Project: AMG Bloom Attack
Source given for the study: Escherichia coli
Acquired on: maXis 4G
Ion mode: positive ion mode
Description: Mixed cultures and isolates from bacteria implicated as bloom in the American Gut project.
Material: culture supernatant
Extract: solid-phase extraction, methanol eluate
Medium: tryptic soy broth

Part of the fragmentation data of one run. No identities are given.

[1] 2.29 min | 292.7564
84.0241	37
84.0607	95
86.0755	67
91.0308	9
104.0265	19
110.0423	16
116.0416	12
120.0511	100
121.0536	12
129.0707	85
130.0577	16
147.0787	36
156.0379	13
226.1025	9
240.0778	17
244.1073	54
245.1088	9
258.0865	12

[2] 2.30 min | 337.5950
84.0227	7
130.0166	16
136.0409	11
143.0814	75
144.0845	5
147.0389	20
171.0697	16
227.0462	12
233.0697	18
244.0674	100
245.0703	10
261.0578	14
268.0984	4

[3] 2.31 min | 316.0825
84.0224	15
84.0582	8
86.0734	9
104.0247	16
112.0561	14
120.0486	12
129.0681	19
130.0157	14
183.0760	12
188.0450	17
200.0984	18
201.0709	11
213.0300	8
227.0521	10
229.0941	33
240.0722	10
272.0637	100
273.0656	8

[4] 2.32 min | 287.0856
112.0573	12
113.0402	4
116.0395	100
117.0422	4
120.0490	12
127.0530	12
142.0600	41
155.0408	7
156.0529	4
157.0650	4
169.0636	12
186.0859	20
197.0504	6
214.0732	65
215.0754	5

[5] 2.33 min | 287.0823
112.0546	15
116.0384	100
117.0408	5
120.0465	12
127.0516	18
142.0579	35
155.0379	8
156.0504	4
157.0654	6
169.0625	13
186.0835	22
197.0500	7
214.0713	63
215.0742	6

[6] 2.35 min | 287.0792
86.0715	7
110.0392	6
112.0551	16
113.0393	5
116.0369	100
117.0394	6
120.0462	19
127.0500	10
142.0565	29
155.0358	7
156.0511	5
157.0648	4
169.0604	11
186.0822	18
197.0461	5
214.0693	63
215.0702	6

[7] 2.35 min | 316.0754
84.0202	20
84.0550	16
86.0712	18
104.0224	19
110.0387	9
112.0558	20
120.0462	29
129.0657	23
130.0125	20
183.0738	16
188.0418	24
200.0926	18
201.0650	9
213.0254	12
229.0889	30
240.0667	9
272.0575	100
273.0595	11

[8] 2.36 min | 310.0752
84.0559	17
104.0215	78
116.0367	5
120.0448	18
129.0637	11
130.0471	10
147.0687	15
217.0690	15
226.0872	10
244.0933	100
245.0584	12
245.0906	8
286.0804	8

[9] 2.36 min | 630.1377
84.0558	4
120.0440	6
129.0636	15
130.0120	5
147.0327	18
222.0585	4
227.0396	6
240.0630	6
244.0567	60
245.0585	8
309.0999	3
341.0834	3
369.0844	5
387.0876	4
391.0817	7
484.1101	3
627.1859	4
630.1379	100

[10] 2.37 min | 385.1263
86.0694	8
127.0474	16
155.0334	13
215.0729	100
216.0757	9
268.0825	5
272.0768	34
385.1261	11

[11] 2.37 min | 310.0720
84.0187	5
84.0545	19
104.0207	77
116.0340	11
120.0433	16
129.0627	14
130.0457	8
147.0682	14
217.0667	19
226.0858	11
238.0556	5
244.0905	100
245.0586	13
245.0688	13
286.0798	9

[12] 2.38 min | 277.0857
84.0181	16
84.0553	11
86.0695	100
98.0286	5
120.0425	12
130.0094	23
136.0328	6
147.0312	8
166.0345	6
169.0805	10
181.0783	4
183.0941	15
190.0795	5
197.0680	5
211.0801	38
215.0738	5
227.0324	14
244.0547	27

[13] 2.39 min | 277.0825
84.0176	19
84.0539	17
86.0690	100
98.0291	6
101.0382	4
116.0345	6
120.0435	18
129.0595	6
130.0090	23
136.0307	9
147.0297	9
166.0314	5
169.0796	13
183.0899	18
197.1019	6
211.0763	40
227.0304	14
244.0521	18

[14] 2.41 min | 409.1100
83.0327	24
86.0676	20
139.0768	85
140.0797	6
167.0625	50
195.0484	100
196.0518	8
199.1149	15
215.0688	23
227.1009	6
298.0785	4

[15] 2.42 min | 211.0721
86.0670	10
87.0693	1
98.0262	4
114.0522	2
127.0420	1
137.0236	1
138.0799	5
153.0125	2
154.0209	11
155.0265	2
155.1019	3
183.0860	9
184.0898	1
194.0513	1
211.0720	100

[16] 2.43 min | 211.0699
86.0659	10
98.0250	4
114.0507	2
127.0414	1
138.0796	4
153.0119	1
154.0186	6
155.0241	1
155.0990	3
183.0849	10
184.0882	1
194.0502	1
195.0222	2
211.0700	100

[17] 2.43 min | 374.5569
84.0147	8
84.0511	13
102.0187	9
104.0160	10
116.0295	14
120.0382	10
129.0556	10
130.0410	7
147.0607	14
167.0227	65
185.0269	28
215.0082	10
217.0573	20
226.0765	7
233.0131	39
244.0801	100
245.0479	10
245.0749	11

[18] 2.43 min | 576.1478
110.0319	40
116.0299	13
138.0179	4
178.0713	32
183.0846	33
211.0700	37
212.0727	4
223.0767	51
224.0800	6
229.0736	6
251.0621	64
252.0644	8
326.0927	66
327.0964	11
439.1380	6
461.1246	23
462.1268	6
576.1479	100

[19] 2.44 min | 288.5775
86.0655	31
110.0320	100
111.0345	6
116.0295	90
117.0318	5
178.0711	22
223.0766	45
224.0801	5
251.0621	55
252.0651	7

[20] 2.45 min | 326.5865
84.0135	7
86.0649	34
130.0021	15
147.0227	23
169.0720	24
185.0978	41
191.0775	5
197.0570	15
213.0826	19
227.0201	15
244.0406	100
245.0431	9
310.1003	14

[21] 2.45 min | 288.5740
86.0650	27
110.0309	100
111.0338	5
116.0279	84
178.0691	20
223.0744	42
224.0765	4
251.0592	49
252.0618	7

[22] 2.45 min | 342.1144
86.0648	16
183.0833	9
211.0671	10
229.0715	100
230.0730	9
342.1149	18

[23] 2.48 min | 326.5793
84.0116	10
86.0630	40
128.0571	11
129.9987	15
147.0199	24
169.0681	25
185.0932	41
186.0957	4
197.0530	15
213.0768	19
227.0148	16
244.0354	100
245.0381	10
310.0933	13

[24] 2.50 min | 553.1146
86.0619	5
167.0151	7
183.0769	6
184.0350	6
194.9985	5
211.0603	8
212.0190	14
229.0642	37
230.0220	17
230.0664	4
239.0445	6
309.0225	10
325.0589	20
326.0438	6
343.0612	11
440.0758	20
441.0778	4
553.1152	100

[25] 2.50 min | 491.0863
136.0200	36
229.0617	100
230.0640	22
235.0484	20
263.0321	9

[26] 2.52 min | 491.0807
136.0184	23
229.0590	100
230.0614	14
235.0457	12
263.0292	6

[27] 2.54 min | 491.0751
120.0287	6
136.0168	24
229.0563	100
230.0584	12
235.0432	11
245.0232	22
246.0257	5
263.0255	6
344.0348	4

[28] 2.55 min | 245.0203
86.0580	2
98.0163	3
120.0270	31
121.0291	4
125.0148	4
126.0245	3
137.0108	2
148.0108	2
152.9973	5
154.0056	41
155.0099	2
172.0359	9
217.0376	14
218.0393	2
245.0201	100

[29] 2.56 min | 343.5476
86.0573	15
112.0358	18
116.0174	8
120.0266	8
127.0294	19
142.0331	35
155.0106	14
156.0241	20
157.0376	9
169.0319	34
183.0658	8
186.0508	26
197.0140	12
214.0335	42
215.0377	7
229.0514	100
230.0536	13
311.0428	10

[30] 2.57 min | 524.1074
86.0571	16
116.0176	25
169.0571	72
170.0592	5
185.0813	22
197.0393	100
198.0410	10
213.0639	25
215.0415	8
310.0728	36
311.0745	6
312.0506	92
313.0525	14
381.1143	10
409.0964	30
410.0992	6
425.0836	6
524.1027	8

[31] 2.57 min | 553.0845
86.0569	4
200.0488	10
228.0309	6
229.0506	27
325.0392	5
326.0600	100
327.0625	17

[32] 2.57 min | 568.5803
86.0569	10
115.0348	5
129.0437	8
132.9998	4
197.0404	4
198.0344	8
212.9902	8
226.0159	22
230.0096	100
231.0107	11
339.0484	7
468.0353	4

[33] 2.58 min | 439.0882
86.0564	39
98.0137	5
116.0164	23
125.9962	4
183.0642	53
184.0676	7
211.0465	100
212.0494	10
229.0488	39
230.0512	5
324.0784	60
325.0817	11
326.0564	36
327.0599	6
439.0888	75

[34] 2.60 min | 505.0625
86.0550	5
136.0107	17
229.0461	100
230.0484	11
249.0420	10

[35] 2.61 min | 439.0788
86.0543	43
98.0116	6
116.0137	27
125.9933	4
183.0603	55
184.0642	5
211.0418	100
212.0433	13
213.0557	7
229.0436	44
230.0465	5
324.0715	59
325.0731	8
326.0497	34
327.0527	5
439.0787	75

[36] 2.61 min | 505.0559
86.0542	8
136.0094	18
226.0097	5
229.0437	100
230.0013	23
230.0466	10
249.0393	12

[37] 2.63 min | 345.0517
86.0535	29
110.0170	100
111.0187	6
116.0130	43
137.9984	7
165.9803	8
178.0457	29
183.0593	8
217.0435	8
223.0460	46
224.0477	5
229.0425	63
230.0450	7
234.0100	8
251.0272	84
252.0293	9

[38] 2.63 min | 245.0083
98.0119	10
103.0037	2
120.0212	50
121.0247	4
152.9898	4
153.9973	34
154.9991	2
172.0278	7
217.0270	10
245.0086	100

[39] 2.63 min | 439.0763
86.0537	41
98.0117	6
116.0136	28
120.0201	4
183.0591	53
184.0624	7
197.0289	10
211.0410	100
212.0426	11
213.0533	9
229.0422	45
230.0474	7
324.0682	61
325.0720	9
326.0480	39
327.0479	8
342.0687	10
439.0754	66

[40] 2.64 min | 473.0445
120.0217	6
217.0275	15
229.0426	100
230.0448	12
245.0083	12
376.0389	7
473.0452	7

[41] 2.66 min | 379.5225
84.0027	24
102.0046	52
118.0283	100
120.0213	39
143.0481	63
169.0142	16
171.0293	52
183.0228	15
199.0118	30
217.0277	80
226.9924	63
229.0070	35
245.0085	86
246.0106	13
268.0350	56
326.0101	22
344.0141	79
345.0139	14

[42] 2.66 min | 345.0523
86.0537	35
110.0172	100
111.0211	5
116.0133	32
137.9981	10
165.9786	8
178.0465	37
179.0497	6
183.0611	5
206.0284	7
217.0417	6
223.0470	62
224.0486	5
229.0431	68
230.0470	9
234.0081	7
251.0280	82
252.0301	11

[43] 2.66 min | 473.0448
120.0221	5
217.0274	17
229.0427	100
230.0451	12
245.0087	13
376.0401	6
473.0454	8

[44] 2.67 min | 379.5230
84.0030	27
86.0543	22
102.0045	35
118.0281	85
120.0220	53
141.0335	25
143.0467	54
169.0141	21
171.0298	45
199.0123	22
217.0271	100
226.9927	48
229.0050	27
245.0097	78
268.0354	43
326.0128	23
342.0128	17
344.0143	51

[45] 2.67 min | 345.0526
86.0539	25
110.0166	100
111.0191	11
114.0351	4
116.0134	39
137.9972	5
165.9797	8
178.0472	24
211.0410	6
217.0408	4
223.0456	48
227.0665	7
229.0434	58
230.0442	7
244.0102	7
251.0281	83
252.0328	8

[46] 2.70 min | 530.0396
120.0222	7
127.0242	25
155.0057	26
229.0434	100
230.0457	12
302.0031	11
376.0409	7
530.0402	15

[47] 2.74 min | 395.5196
86.0547	30
118.9908	19
120.0225	44
130.0026	17
136.0095	96
145.0046	53
156.0041	27
168.0014	23
202.9826	35
216.9927	34
217.0261	33
228.9855	43
229.0457	100
245.0101	31
260.9953	31
317.9920	22
383.0353	17
393.9814	20

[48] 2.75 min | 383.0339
86.0542	24
110.0168	7
116.0145	100
117.0180	4
119.0044	5
120.0004	6
134.0074	6
136.0195	14
156.0004	6
185.0739	9
229.0370	4
244.0107	5
255.0356	26
275.0181	13
299.0041	32
300.0070	4
323.0640	5
368.0661	5

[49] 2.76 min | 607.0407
86.0542	11
120.0221	7
136.0099	22
155.0060	12
183.0605	14
185.0754	15
212.9849	8
213.0569	14
217.0289	11
229.0417	5
230.0025	100
231.0045	13
245.0108	8
259.0309	6
337.0592	8
365.0422	10
376.0449	5
594.0369	6

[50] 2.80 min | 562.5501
84.0035	12
118.0290	35
120.0226	31
171.0667	59
195.0186	14
199.0120	31
199.0486	36
217.0289	30
226.9935	47
229.0079	11
245.0088	26
292.0248	29
326.0151	17
342.0160	29
344.0163	100
345.0187	17
405.0186	12
455.0452	23

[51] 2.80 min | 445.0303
86.0548	7
120.0225	12
127.0250	13
136.0099	100
137.0137	7
155.0072	20
217.0293	25
229.0445	55
230.0473	8
235.0308	59
236.0333	7
245.0105	23
263.0121	18
286.0380	13
383.0447	52
384.0461	14
399.0098	32
400.0122	8

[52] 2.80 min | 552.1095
86.0543	21
98.0114	4
116.0141	4
136.0100	9
183.0606	24
211.0421	31
229.0449	100
230.0029	25
230.0478	13
245.0088	4
324.0716	28
325.0735	6
326.0494	5
342.0707	10
365.0452	6
439.0774	9
552.1083	83

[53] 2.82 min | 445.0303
86.0547	8
120.0228	10
127.0254	7
136.0099	100
137.0114	11
155.0065	17
217.0295	24
229.0437	64
230.0470	8
235.0313	68
236.0349	9
245.0104	23
263.0121	18
286.0382	18
383.0456	65
384.0492	15
399.0110	35
400.0144	8

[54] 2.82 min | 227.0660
86.0547	62
86.0827	4
87.0568	3
110.0177	3
114.0354	11
115.0382	5
126.0280	5
154.0864	19
155.0890	4
164.0614	4
182.0276	3
182.0691	14
182.9997	4
183.0688	3
198.0314	3
199.0841	15
200.0898	5
227.0659	100

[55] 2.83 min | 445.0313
86.0549	9
116.0144	7
120.0222	8
127.0259	10
136.0102	100
137.0126	10
155.0059	13
217.0284	22
229.0437	73
230.0471	11
235.0307	61
236.0341	8
245.0106	20
263.0125	20
286.0400	16
383.0450	69
384.0469	12
399.0111	39

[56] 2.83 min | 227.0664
86.0549	55
87.0600	3
97.0162	2
98.0481	3
114.0360	12
154.0854	9
155.0882	4
170.0212	2
182.0630	10
199.0844	16
227.0665	100

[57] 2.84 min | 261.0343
86.0549	24
105.0196	6
114.0363	4
120.0227	100
121.0273	6
188.0534	16
216.0360	11
233.0517	24
261.0349	88

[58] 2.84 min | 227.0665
86.0552	61
87.0591	6
95.0391	3
98.0480	3
114.0356	13
140.0390	3
154.0859	16
157.0285	3
171.0311	3
172.9915	3
181.0825	3
182.0682	26
183.0081	4
183.0698	10
199.0808	13
200.0977	4
227.0668	100

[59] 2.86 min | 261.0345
86.0539	21
103.0040	6
105.0182	6
112.9806	7
120.0231	100
121.0266	8
132.0195	5
170.0242	7
188.0517	21
216.0319	14
233.0527	21
261.0346	87

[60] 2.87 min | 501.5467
86.0545	35
116.0147	8
120.0229	17
127.0242	8
136.0102	46
155.0075	24
183.0610	8
185.0773	52
213.0583	32
217.0282	15
229.0448	100
230.0504	8
233.0159	9
245.0094	20
286.0414	14
383.0462	46
384.0494	15
399.0096	18

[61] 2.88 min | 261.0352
86.0568	33
91.0109	9
114.0367	17
120.0229	81
121.0238	15
129.9966	6
136.0113	13
148.0068	7
170.0176	15
188.0529	37
189.0584	9
190.9944	6
205.9922	7
216.0309	10
233.0196	8
233.0555	30
234.0625	7
261.0329	100

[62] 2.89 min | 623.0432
86.0539	5
156.0299	5
212.0016	23
229.0455	100
230.0479	13
281.0168	21
308.9992	11
395.0044	20
440.0415	17
441.0453	4
447.0103	4
606.0231	24
607.0262	8
623.0412	4

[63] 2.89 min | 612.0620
86.0553	12
120.0224	20
169.0529	10
171.0673	13
173.9829	100
174.9834	12
183.0590	9
197.0327	11
199.0505	29
217.0303	10
226.9961	10
230.0036	15
244.9984	32
259.0317	33
287.0136	66
288.0170	11
344.0187	35
583.0458	16

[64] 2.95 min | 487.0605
86.0532	5
117.0008	5
130.0030	6
132.0180	51
133.0217	6
146.0244	5
188.0549	59
189.0569	6
215.0370	100
216.0387	14
229.0264	17
245.0487	21
272.0330	7
273.0298	50
274.0320	9
374.0302	46
375.0325	11
487.0603	50

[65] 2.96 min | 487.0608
105.0184	9
117.0019	7
120.0229	12
130.0043	11
132.0176	61
146.0267	8
188.0543	52
189.0565	6
215.0374	100
216.0422	14
229.0319	14
245.0482	20
272.0315	9
273.0294	50
274.0337	9
374.0318	45
375.0291	11
487.0593	51

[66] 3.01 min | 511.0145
130.0034	46
131.0056	5
157.9855	5
227.0108	84
228.0142	11
229.0463	15
254.9927	100
255.9943	13
282.9745	43
283.9772	10
379.9810	8

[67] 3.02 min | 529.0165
130.0037	45
131.0063	4
227.0106	91
228.0123	12
229.0458	23
254.9931	100
255.9950	17
282.9748	56
283.9790	11
379.9830	12

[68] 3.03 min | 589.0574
86.0547	6
133.9583	5
150.9783	21
151.9619	7
162.9742	13
183.9904	25
219.0094	21
229.0475	22
236.0277	36
237.0309	8
245.0004	6
264.0099	27
265.0191	4
318.9946	6
326.0538	100
327.0560	17
346.9773	7

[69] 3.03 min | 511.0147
130.0034	34
227.0105	53
228.0161	7
229.0482	18
244.9971	8
254.9923	100
255.9971	18
282.9744	47
283.9785	7
379.9799	4

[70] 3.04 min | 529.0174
130.0036	38
209.0088	6
227.0113	81
228.0147	11
229.0473	46
254.9924	100
255.9952	20
282.9745	65
283.9761	10
379.9815	13

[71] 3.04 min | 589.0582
86.0551	9
116.0145	9
150.9795	36
151.9623	10
162.9721	17
183.9880	31
219.0100	25
229.0470	38
230.0059	8
236.0283	45
237.0249	9
244.9989	10
264.0101	24
265.0092	8
318.9961	8
326.0547	100
327.0562	21
346.9792	10

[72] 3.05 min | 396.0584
86.0540	20
116.0157	6
154.0146	8
183.0049	11
185.0203	42
195.0014	16
212.0180	100
213.0222	7
222.9803	12
223.0390	16
229.0473	76
230.0501	8
240.0024	7
280.0467	8
283.9994	8
325.0496	27
353.0272	51
394.0408	14

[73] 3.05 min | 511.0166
86.0563	10
110.0185	8
116.0149	13
120.0262	14
130.0038	72
171.0698	5
195.0202	5
213.0225	7
227.0113	97
228.0134	17
229.0462	26
230.0487	5
244.9978	19
254.9913	100
255.9957	17
282.9766	66
283.9806	6
455.0493	5

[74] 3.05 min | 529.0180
86.0548	9
116.0169	7
120.0267	5
127.0255	8
130.0023	19
183.0668	6
217.0327	4
227.0124	68
228.0117	10
228.9939	4
229.0482	72
230.0512	12
254.9930	100
255.9938	15
282.9753	48
283.9797	9
379.9835	16
